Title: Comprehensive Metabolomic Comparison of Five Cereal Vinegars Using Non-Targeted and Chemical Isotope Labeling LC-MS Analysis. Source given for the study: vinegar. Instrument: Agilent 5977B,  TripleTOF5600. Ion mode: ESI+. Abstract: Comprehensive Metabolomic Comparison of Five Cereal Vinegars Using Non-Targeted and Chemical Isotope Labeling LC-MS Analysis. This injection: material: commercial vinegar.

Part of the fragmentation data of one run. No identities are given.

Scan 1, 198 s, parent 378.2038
70.0673 (74), 72.0825 (10), 91.0553 (4), 116.0692 (3), 136.0730 (14), 169.1338 (100), 170.0785 (8), 175.0457 (3), 182.0856 (5), 197.1287 (45), 235.1416 (15), 263.1451 (3), 281.1203 (4), 281.1461 (16), 324.1562 (3)

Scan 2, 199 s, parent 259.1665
56.0528 (13), 56.9662 (4), 56.9720 (3), 58.0702 (3), 67.0524 (8), 74.9345 (5), 82.0678 (8), 82.9835 (9), 84.0830 (100), 86.0998 (12), 97.0879 (11), 100.0785 (18), 112.9870 (4), 130.0879 (15), 131.0025 (38), 143.0810 (5), 149.0108 (5), 166.9836 (2), 168.1362 (12), 171.1023 (7), 196.1749 (32), 223.0541 (6)

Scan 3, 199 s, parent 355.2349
69.0738 (9), 73.0497 (2), 86.0974 (100), 131.0078 (3), 192.9783 (4), 199.1789 (63), 199.2012 (4), 227.1685 (8), 227.1838 (9), 242.1375 (10), 250.9700 (4), 263.0394 (9), 266.9996 (48), 309.1063 (5), 325.0933 (10)

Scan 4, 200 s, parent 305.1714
72.0825 (9), 82.0675 (27), 86.0987 (6), 100.0754 (100), 112.1131 (4), 116.0676 (7), 130.0461 (11), 132.1037 (29), 146.0806 (46), 158.1161 (13), 169.0227 (17), 186.9699 (18), 241.1602 (16), 259.1592 (59), 259.1745 (22), 287.1539 (34)

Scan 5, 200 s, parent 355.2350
69.0730 (10), 73.0491 (5), 85.0289 (3), 86.0972 (100), 91.0605 (6), 120.0788 (15), 130.9998 (7), 143.0802 (7), 166.0871 (8), 199.1822 (38), 227.1847 (27), 250.9623 (5), 263.0498 (5), 266.9978 (37), 267.0058 (37), 318.0807 (21)

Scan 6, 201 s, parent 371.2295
70.0675 (40), 73.0487 (21), 86.0970 (14), 111.0450 (2), 129.0564 (3), 133.0123 (3), 147.0653 (4), 149.0444 (4), 157.1334 (12), 178.9668 (5), 187.1078 (100), 207.0334 (4), 222.9386 (5), 248.9869 (11), 250.9682 (34), 265.0212 (8), 266.9988 (60), 268.9804 (5), 281.0511 (13), 355.0674 (26)

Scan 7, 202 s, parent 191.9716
55.9379 (23), 56.0516 (98), 56.9518 (5), 61.0115 (100), 68.0488 (22), 72.9356 (14), 74.0207 (11), 77.0411 (13), 84.0434 (7), 85.0240 (3), 86.9579 (6), 87.0212 (11), 98.0581 (33), 100.9289 (9), 102.0523 (8), 102.0595 (6), 104.0500 (19), 104.0582 (4), 133.0315 (47), 144.0641 (49)

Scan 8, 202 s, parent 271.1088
69.0737 (7), 70.0683 (3), 77.0401 (13), 79.0570 (32), 80.0603 (11), 91.0504 (3), 95.0856 (9), 103.0531 (100), 107.0532 (26), 123.0570 (43), 124.0095 (7), 131.0516 (24), 186.0198 (20), 271.1116 (79)

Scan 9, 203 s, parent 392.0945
70.0656 (4), 120.0831 (6), 125.0745 (21), 132.1038 (3), 149.0244 (35), 150.0270 (11), 165.1011 (4), 192.0285 (7), 192.0384 (13), 199.0545 (100), 230.1408 (11), 231.1456 (7), 261.1297 (4), 298.1066 (3), 307.1620 (4), 308.1528 (7), 315.0452 (4), 315.0565 (3), 351.0108 (5), 351.0346 (7), 356.1888 (26), 374.2057 (7)

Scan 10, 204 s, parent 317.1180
117.0728 (12), 131.0013 (12), 154.0692 (13), 167.0584 (64), 168.0610 (31), 168.0724 (10), 173.1306 (18), 181.0770 (71), 182.0800 (38), 189.0365 (33), 195.0813 (15), 197.0683 (62), 197.0811 (15), 209.0690 (60), 211.0888 (96), 225.0382 (16), 226.0716 (34), 235.0782 (19), 239.0958 (12), 241.0956 (17), 299.1045 (100), 317.1200 (65)

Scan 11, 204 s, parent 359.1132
84.0822 (4), 86.0957 (3), 109.9891 (5), 124.0434 (4), 129.1032 (8), 139.9976 (2), 140.0410 (3), 178.0529 (11), 180.0717 (11), 194.0434 (5), 198.1325 (3), 206.9995 (3), 207.0444 (15), 223.0753 (16), 249.0544 (23), 260.2079 (3), 261.1203 (5), 267.0653 (100), 285.0623 (3), 285.0802 (10), 313.0513 (4), 359.1157 (30)

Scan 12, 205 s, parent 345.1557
127.0526 (9), 130.0524 (14), 139.0535 (10), 143.0742 (14), 144.0806 (100), 144.9952 (7), 154.0614 (20), 156.0685 (8), 157.0588 (8), 170.0607 (11), 171.0907 (20), 175.0026 (10), 182.0582 (15), 185.0536 (27), 193.0320 (6), 202.0831 (12), 211.1042 (8), 297.1039 (11), 299.0498 (8), 299.0694 (55), 299.0858 (11), 328.0790 (6)

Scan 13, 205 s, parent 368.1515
129.0717 (36), 130.0690 (40), 133.0838 (31), 136.0638 (38), 145.0839 (51), 156.0822 (50), 157.0836 (75), 162.0757 (60), 168.0768 (47), 169.0841 (44), 171.0611 (49), 183.0639 (47), 184.0774 (30), 185.0816 (54), 189.0755 (32), 206.1039 (100), 211.0941 (28), 230.0811 (48), 230.1002 (38), 231.0863 (72), 259.1164 (33), 333.1178 (55)

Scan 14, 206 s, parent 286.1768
56.9722 (3), 70.0664 (100), 84.0827 (13), 127.0872 (12), 130.9976 (4), 134.8927 (17), 152.9054 (14), 170.9152 (38), 191.9204 (15)

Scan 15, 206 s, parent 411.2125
119.0454 (24), 136.0760 (90), 147.0450 (4), 193.0840 (33), 193.0923 (4), 194.1321 (12), 210.1029 (22), 210.1153 (45), 213.1201 (100), 215.0853 (13), 235.1123 (18), 297.0963 (5), 345.1328 (17), 411.2184 (12)

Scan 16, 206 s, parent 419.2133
71.0853 (12), 119.0466 (12), 126.9492 (4), 136.0759 (75), 137.0711 (17), 149.0229 (100), 151.0692 (14), 151.0819 (27), 156.0742 (23), 193.0840 (76), 193.1011 (15), 210.1089 (34), 210.1206 (53)

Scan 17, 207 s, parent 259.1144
55.0588 (6), 56.9667 (9), 72.0815 (30), 74.9341 (9), 82.9865 (18), 112.9957 (8), 114.0867 (4), 131.0029 (100), 166.9784 (44)

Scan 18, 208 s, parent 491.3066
72.0831 (32), 86.0992 (3), 132.1024 (4), 144.1016 (11), 172.0962 (9), 185.1649 (5), 231.1190 (3), 231.1706 (100), 261.1274 (2)

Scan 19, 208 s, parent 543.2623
181.1061 (4), 212.0892 (11), 216.1152 (3), 231.1653 (7), 250.1628 (4), 251.1761 (2), 283.1228 (100), 297.1656 (5), 304.1312 (8), 459.1991 (5), 459.2234 (12), 489.2379 (31), 543.2650 (10)

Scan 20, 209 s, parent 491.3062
55.0563 (2), 72.0835 (30), 132.1042 (5), 144.0975 (14), 172.0946 (10), 185.1701 (6), 197.1303 (3), 231.1690 (100), 261.1329 (3), 261.1470 (7), 353.0948 (2), 355.1237 (2)

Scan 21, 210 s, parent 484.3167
72.0840 (2), 86.0983 (2), 253.1521 (87), 254.1537 (100)

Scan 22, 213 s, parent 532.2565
72.0816 (4), 86.0981 (11), 136.0824 (6), 185.1242 (33), 187.1140 (39), 199.1850 (61), 215.0963 (39), 215.1058 (7), 227.1786 (7), 253.1561 (8), 300.1815 (8), 301.1419 (17), 302.1456 (25), 302.2021 (100), 328.1783 (35), 328.1940 (26), 334.1252 (35), 399.2159 (29), 532.2585 (11)

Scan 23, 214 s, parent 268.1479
53.0422 (22), 57.0362 (4), 69.0370 (90), 77.0413 (10), 81.0369 (40), 85.0303 (71), 97.0319 (16), 109.0314 (98), 127.0339 (9), 127.0431 (6), 145.0511 (100), 187.0550 (61), 187.0712 (45)

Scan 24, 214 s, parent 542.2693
110.0680 (17), 136.0766 (17), 147.0782 (12), 150.0919 (17), 168.0886 (15), 198.1117 (46), 216.1236 (36), 234.1334 (14), 249.1644 (36), 261.1641 (22), 277.1415 (17), 279.1608 (15), 295.1714 (15), 357.2202 (15), 358.2098 (36), 458.2290 (100), 470.2198 (19), 470.2443 (12), 488.2359 (21), 488.2519 (49), 524.2708 (14), 542.2615 (15)

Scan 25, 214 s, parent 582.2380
72.0780 (6), 120.0863 (48), 221.0823 (22), 263.1075 (100), 284.0964 (12), 302.1249 (50), 314.0379 (13), 334.1562 (27), 334.1776 (80), 334.1887 (27), 362.1653 (62)

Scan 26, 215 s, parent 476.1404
144.9891 (2), 174.0241 (33), 192.0337 (25), 202.0207 (4), 212.0380 (5), 220.0264 (6), 220.0414 (4), 230.0420 (6), 230.0665 (10), 248.0463 (3), 248.0638 (17), 292.0495 (27), 310.0674 (7), 312.0745 (18), 384.0941 (100), 384.1389 (4)

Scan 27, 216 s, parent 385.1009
86.1008 (14), 110.0691 (47), 111.0528 (16), 132.1020 (12), 136.0703 (38), 147.0115 (13), 174.0174 (42), 175.0210 (13), 175.0321 (21), 190.0622 (26), 192.0328 (38), 208.0693 (14), 208.0917 (17), 226.0834 (100), 230.0495 (13), 254.0831 (54), 271.9781 (24), 292.0481 (22), 293.0406 (18), 326.0012 (11), 343.9911 (31), 385.1000 (54)

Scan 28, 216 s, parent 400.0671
123.0433 (23), 136.0751 (97), 162.9906 (26), 174.0218 (100), 175.0327 (58), 176.9636 (35), 178.9782 (33), 182.0835 (28), 189.9903 (61), 192.0113 (28), 194.9729 (25), 208.0089 (42), 208.0954 (76), 217.9918 (26), 234.0247 (34), 236.0037 (25), 246.0238 (39), 262.0151 (24), 264.0310 (79), 308.0231 (51), 328.0431 (40), 328.0678 (66)

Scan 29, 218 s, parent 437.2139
83.0603 (2), 84.0453 (5), 110.0715 (24), 148.0856 (7), 166.0573 (2), 176.0825 (43), 195.0885 (2), 203.0939 (4), 204.0781 (11), 221.1026 (67), 223.0711 (2), 231.0932 (3), 249.0982 (75), 278.1214 (3), 289.0703 (2), 306.1210 (21), 324.1347 (9), 391.2029 (6), 391.2263 (3), 402.1617 (6), 419.2076 (15), 437.2108 (100)

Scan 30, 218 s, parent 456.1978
85.0412 (6), 120.0828 (11), 122.0594 (7), 138.0575 (5), 166.0861 (10), 174.0747 (6), 179.0827 (40), 191.0827 (10), 207.0768 (34), 209.0919 (11), 219.0790 (17), 227.1017 (24), 237.0855 (12), 255.0981 (5), 294.1469 (5), 315.1363 (17), 345.1463 (7), 372.1556 (100), 384.1629 (15), 402.1680 (13), 420.1676 (6), 438.1952 (11)

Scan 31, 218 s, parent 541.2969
70.0675 (8), 130.0507 (7), 147.0779 (15), 157.0986 (6), 167.0825 (8), 183.1493 (17), 185.0905 (7), 211.1451 (11), 243.1324 (3), 260.1592 (12), 264.1363 (4), 280.1627 (4), 339.2015 (3), 340.1860 (3), 357.2124 (56), 367.2313 (4), 395.2187 (3), 395.2327 (8), 444.2458 (12), 454.2302 (3), 523.2939 (4), 541.2975 (100)

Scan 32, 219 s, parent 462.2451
73.0517 (6), 136.0749 (5), 152.0753 (8), 164.0980 (6), 188.0937 (32), 230.1500 (7), 235.1437 (36), 247.1538 (11), 263.1378 (18), 283.1656 (100), 301.1807 (19), 311.1480 (32), 341.0140 (25), 370.1209 (17), 378.1851 (20), 378.2060 (9), 429.0949 (5), 444.1024 (19), 444.2496 (14)

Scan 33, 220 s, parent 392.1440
71.0933 (2), 91.0578 (4), 103.0537 (13), 120.0809 (100), 121.0303 (2), 149.0226 (34), 150.0235 (15), 150.0645 (3), 166.0514 (9), 199.1828 (13), 217.1236 (4), 279.1378 (7), 279.1528 (5), 329.1137 (2), 346.1278 (13), 346.1490 (13), 374.1190 (3), 374.1410 (22), 392.1404 (12)

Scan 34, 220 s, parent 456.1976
85.0419 (6), 112.0430 (6), 120.0792 (7), 156.0670 (9), 166.0885 (16), 170.0788 (9), 179.0805 (55), 191.0746 (9), 207.0743 (24), 209.0926 (13), 219.0709 (15), 219.0848 (13), 227.1014 (22), 237.0848 (21), 255.0951 (20), 273.1097 (7), 315.1289 (24), 345.1529 (8), 370.9713 (9), 372.1570 (100), 384.1535 (13), 402.1641 (14)

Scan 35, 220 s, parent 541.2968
70.0688 (35), 86.0915 (10), 130.0522 (40), 147.0738 (72), 157.0966 (9), 167.0817 (26), 183.1483 (63), 185.0868 (13), 211.1495 (20), 260.1602 (51), 264.1337 (18), 282.1348 (3), 282.1490 (3), 339.2017 (3), 357.1931 (20), 357.2137 (100), 367.2206 (3), 367.2363 (22), 395.2079 (11), 395.2209 (13), 444.2484 (34), 523.1860 (41)

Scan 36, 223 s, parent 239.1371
56.9465 (9), 56.9673 (36), 70.9598 (30), 77.0417 (62), 103.9479 (24), 107.0433 (12), 107.0535 (73), 128.9621 (40), 131.0012 (81), 146.9772 (100)

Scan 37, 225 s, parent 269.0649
55.0208 (8), 56.9681 (7), 65.0414 (3), 77.0411 (3), 82.9819 (11), 86.9735 (3), 95.0518 (4), 98.9816 (4), 112.9948 (6), 113.0241 (3), 121.0295 (39), 131.0029 (35), 139.0022 (27), 177.0057 (22), 178.0807 (2), 205.0503 (38), 223.0472 (3), 232.2959 (8), 233.0428 (100), 251.0468 (12)

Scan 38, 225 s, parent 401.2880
70.0686 (17), 86.0978 (7), 112.0931 (4), 140.0844 (5), 157.1072 (9), 175.1110 (2), 183.1530 (7), 187.1030 (4), 201.1240 (4), 210.1526 (9), 215.1467 (4), 225.1670 (30), 225.1906 (2), 229.1512 (2), 236.1393 (4), 240.1388 (2), 242.1990 (2), 245.1923 (5), 271.1726 (10), 288.2027 (28), 384.2587 (2), 401.2885 (100)

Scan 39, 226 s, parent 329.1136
65.0402 (18), 93.0353 (27), 98.9834 (88), 120.0468 (47), 122.0607 (31), 130.0668 (100), 132.0456 (69), 142.0656 (28), 148.0390 (32), 157.0769 (26), 158.0644 (51), 166.0524 (63), 167.0590 (33), 175.0867 (39), 185.0692 (42), 196.0529 (20), 222.0947 (17), 223.0801 (17), 231.0722 (28), 265.1033 (41), 311.0898 (20), 311.0997 (25)

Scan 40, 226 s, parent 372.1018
70.0648 (5), 73.0472 (18), 74.0509 (13), 179.9682 (6), 206.9937 (8), 208.0283 (4), 223.9357 (16), 248.9849 (5), 249.9910 (11), 250.0051 (12), 250.9644 (7), 250.9971 (6), 251.9678 (46), 266.0203 (9), 266.9879 (18), 267.0046 (30), 268.0039 (100), 281.0481 (10), 282.0511 (27), 355.1174 (14), 356.0600 (9), 356.0718 (40)

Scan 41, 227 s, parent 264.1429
68.0504 (5), 70.0683 (100), 71.0694 (40), 121.0876 (2), 191.0020 (5), 201.0960 (2), 207.0188 (7), 264.1453 (12)

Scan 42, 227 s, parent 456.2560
70.0669 (4), 86.0959 (3), 95.0597 (2), 132.1023 (3), 143.1160 (3), 166.0884 (2), 181.0960 (6), 189.1227 (6), 207.0806 (4), 209.0898 (8), 219.0754 (2), 227.1037 (2), 234.0933 (3), 240.1463 (4), 268.1342 (7), 308.1333 (3), 325.1544 (4), 328.1965 (4), 343.1696 (20), 372.1667 (12), 402.1711 (3), 456.2554 (100)

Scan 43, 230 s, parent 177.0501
55.9385 (13), 56.9671 (100), 60.9868 (24), 62.9840 (28), 71.9528 (28), 72.9378 (37), 82.9813 (52), 84.9630 (52), 89.0379 (4), 98.9690 (22), 98.9770 (4), 112.9879 (58), 117.0224 (14), 130.9993 (40), 149.0241 (21)

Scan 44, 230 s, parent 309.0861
54.9856 (2), 56.9672 (10), 82.9842 (10), 84.9556 (3), 86.9782 (9), 98.9756 (20), 100.9908 (11), 112.9900 (3), 131.0036 (100), 177.0064 (95), 177.0561 (11), 217.0480 (2)

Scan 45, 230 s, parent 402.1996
144.0791 (3), 155.0442 (3), 158.0990 (9), 158.1165 (2), 167.0788 (7), 168.0831 (2), 168.0916 (4), 170.0668 (4), 182.1362 (2), 183.0420 (3), 185.1060 (8), 196.0756 (6), 197.1257 (8), 198.1335 (2), 201.9890 (2), 204.0593 (21), 228.0571 (2), 228.0673 (3), 239.1379 (30), 272.1075 (3), 385.1665 (9), 402.1971 (100)

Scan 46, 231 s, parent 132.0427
55.0540 (8), 55.9375 (31), 56.0530 (14), 56.9603 (5), 56.9674 (38), 57.0575 (22), 62.9831 (47), 69.0731 (15), 71.9539 (15), 72.9377 (100), 82.9808 (23), 86.0941 (32), 90.9031 (17)

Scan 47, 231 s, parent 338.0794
123.9422 (3), 123.9879 (6), 125.9994 (7), 127.9442 (3), 139.9795 (3), 153.0641 (10), 153.9931 (7), 156.0104 (2), 179.1150 (5), 181.0054 (15), 190.9839 (4), 208.9999 (25), 221.0429 (4), 237.0001 (3), 249.0366 (9), 251.0499 (17), 252.2600 (5), 253.0376 (3), 253.0633 (100), 269.0577 (3), 283.0349 (9), 297.0561 (65)

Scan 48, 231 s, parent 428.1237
70.0672 (7), 140.0151 (10), 156.9789 (8), 159.9459 (7), 184.0077 (22), 185.0131 (10), 186.0035 (27), 209.0002 (13), 239.0128 (13), 253.0624 (26), 267.0102 (31), 268.0156 (100), 269.0583 (39), 282.0605 (8), 295.0385 (12), 310.0630 (25), 311.0578 (7), 338.1411 (19), 344.1737 (31), 356.0733 (51), 366.1252 (8), 392.1974 (8)

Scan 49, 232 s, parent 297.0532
72.9385 (3), 73.0503 (7), 123.9774 (3), 153.0739 (4), 154.0888 (4), 164.9824 (3), 178.9998 (6), 189.9985 (5), 190.9989 (30), 192.9759 (7), 193.0178 (9), 197.1285 (6), 205.0146 (19), 207.0286 (16), 207.0401 (10), 209.0031 (9), 220.9518 (4), 248.9904 (76), 253.0569 (19), 265.0203 (73), 266.9972 (7), 281.0508 (100)

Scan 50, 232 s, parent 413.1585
70.0689 (6), 70.0734 (3), 84.9618 (10), 98.9762 (43), 116.0746 (4), 171.0341 (40), 208.9975 (3), 217.0367 (100), 281.0909 (34), 295.1136 (4), 378.1183 (6), 413.1621 (2)

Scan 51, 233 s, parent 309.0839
55.0553 (8), 56.9664 (14), 56.9750 (3), 82.9834 (16), 98.9757 (26), 98.9873 (4), 112.9937 (31), 131.0007 (100), 133.0010 (4), 177.0106 (77), 177.0498 (15), 191.0242 (8), 195.0448 (5), 217.0330 (11)

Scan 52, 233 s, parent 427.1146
120.0822 (14), 198.0958 (19), 244.1207 (10), 246.1213 (12), 251.0488 (14), 253.0596 (23), 265.1193 (9), 265.1646 (17), 296.0648 (11), 311.0696 (14), 314.0853 (28), 337.1239 (22), 337.1446 (20), 343.1705 (100), 365.1153 (92), 373.1721 (24), 373.1988 (10), 381.1699 (10), 391.1883 (58), 409.1229 (10), 409.1724 (12), 409.2000 (29)

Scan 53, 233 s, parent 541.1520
361.0885 (14), 379.0969 (49), 541.1517 (100)

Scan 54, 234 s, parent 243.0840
70.0695 (31), 93.0707 (36), 132.8966 (85), 182.0855 (100)

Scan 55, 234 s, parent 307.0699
55.9566 (3), 56.9670 (13), 71.9541 (7), 72.9601 (4), 82.9782 (6), 82.9854 (11), 86.9741 (2), 98.9775 (17), 111.0138 (14), 112.9853 (2), 112.9900 (5), 112.9951 (3), 125.0273 (12), 131.0007 (100), 155.0004 (18), 171.0300 (6), 173.0129 (7), 189.1066 (6), 191.0221 (43), 214.9510 (5), 245.0731 (13), 247.0510 (26)

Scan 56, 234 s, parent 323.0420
70.9608 (11), 72.9400 (8), 101.9395 (7), 114.9499 (10), 116.9665 (12), 128.9664 (16), 141.0048 (8), 146.9733 (95), 148.9863 (49), 156.8886 (9), 159.0113 (18), 169.0003 (8), 178.9724 (15), 185.0310 (7), 186.9985 (20), 200.9158 (18), 200.9782 (9), 206.9961 (18), 213.0184 (29), 219.0251 (11), 261.0395 (100), 282.0770 (27)

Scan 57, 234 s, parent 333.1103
70.0637 (63), 98.9800 (18), 116.0130 (48), 158.1012 (45), 159.1005 (11), 159.1080 (34), 197.0452 (100), 197.1318 (81), 215.0455 (65), 241.1015 (76), 259.1064 (57), 285.1101 (45), 285.1322 (45), 315.1068 (95)

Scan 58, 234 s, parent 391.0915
57.0751 (4), 84.0448 (2), 103.0551 (3), 116.0677 (3), 120.0826 (43), 131.0470 (3), 149.0226 (100), 165.1020 (17), 167.0335 (4), 169.0162 (4), 210.0934 (3), 213.0519 (5), 214.0805 (5), 215.0215 (5), 226.1211 (11), 227.1022 (3), 242.0839 (2), 248.1416 (5), 259.0939 (6), 259.1118 (10), 269.0084 (3), 276.1343 (19)

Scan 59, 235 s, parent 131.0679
54.9904 (10), 55.9350 (7), 56.9665 (92), 71.9316 (12), 71.9553 (49), 72.9396 (100), 78.0398 (4), 82.9835 (17), 85.0493 (8), 89.9381 (20), 90.9033 (9)

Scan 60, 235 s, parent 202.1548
55.0594 (11), 70.0673 (100), 71.0545 (6), 73.0676 (9), 101.0613 (5), 108.0826 (12), 110.1015 (4), 128.1136 (4), 156.1413 (4), 184.1356 (14), 202.1535 (14)
